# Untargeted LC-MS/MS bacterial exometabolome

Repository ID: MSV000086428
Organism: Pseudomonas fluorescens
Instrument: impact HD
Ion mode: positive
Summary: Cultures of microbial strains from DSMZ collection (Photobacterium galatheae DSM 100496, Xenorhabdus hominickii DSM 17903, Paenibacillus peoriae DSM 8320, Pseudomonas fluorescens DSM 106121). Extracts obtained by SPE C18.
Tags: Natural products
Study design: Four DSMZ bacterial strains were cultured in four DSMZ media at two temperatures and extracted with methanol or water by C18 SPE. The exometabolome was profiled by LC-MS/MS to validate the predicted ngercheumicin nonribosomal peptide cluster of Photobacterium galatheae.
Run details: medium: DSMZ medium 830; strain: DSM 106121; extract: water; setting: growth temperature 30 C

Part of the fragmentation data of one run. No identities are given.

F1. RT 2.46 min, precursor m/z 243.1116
**major (above 20% of base peak)** 83.996 86.049 98.931 132.063
**minor (below 20%)** 116.944 134.959 139.966 156.994 157.979 197.101

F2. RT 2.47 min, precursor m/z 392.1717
**major (above 20% of base peak)** 70.013 120.040 181.067 245.091
**minor (below 20%)** 83.996 110.029 209.066 223.129 246.094 263.118

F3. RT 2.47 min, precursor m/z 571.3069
**major (above 20% of base peak)** 215.113 230.090 243.112
**minor (below 20%)** 86.049 133.023 197.101 213.062 216.118 231.093 329.167

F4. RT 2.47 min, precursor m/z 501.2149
**major (above 20% of base peak)** 83.996 86.049 102.011 130.011 148.025 197.100 225.101 231.074 241.059 259.073

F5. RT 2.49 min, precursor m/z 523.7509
**major (above 20% of base peak)** 217.093
**minor (below 20%)** 70.013 129.063 133.023 199.081 218.097 244.071 244.107 314.156 359.107

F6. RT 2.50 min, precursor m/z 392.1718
**major (above 20% of base peak)** 70.013 120.040 181.068 245.092
**minor (below 20%)** 83.996 110.028 121.043 166.054 209.066 263.117

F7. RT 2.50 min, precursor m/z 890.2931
**major (above 20% of base peak)** 247.053 324.142 411.144 546.186 671.326 672.329 675.227 792.311 887.409 890.295

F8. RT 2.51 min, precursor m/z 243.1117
**major (above 20% of base peak)** 83.996 86.049 98.930
**minor (below 20%)** 85.000 116.945 132.063 134.960 152.971

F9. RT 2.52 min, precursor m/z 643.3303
**major (above 20% of base peak)** 155.048 284.106 369.202 397.199 643.331
**minor (below 20%)** 247.107 256.108 285.109 398.202 496.271

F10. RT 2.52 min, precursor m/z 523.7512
**major (above 20% of base peak)** 110.029 217.093
**minor (below 20%)** 86.049 129.063 133.023 218.096 227.090 244.070 244.107 314.155

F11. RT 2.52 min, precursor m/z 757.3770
**major (above 20% of base peak)** 157.063 185.063 227.079 282.128 411.178 524.268 573.287 670.343 757.377
**minor (below 20%)** 671.336

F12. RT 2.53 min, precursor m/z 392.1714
**major (above 20% of base peak)** 70.013 120.040 181.067 245.092
**minor (below 20%)** 110.030 166.054 209.065 246.094 263.120 279.116
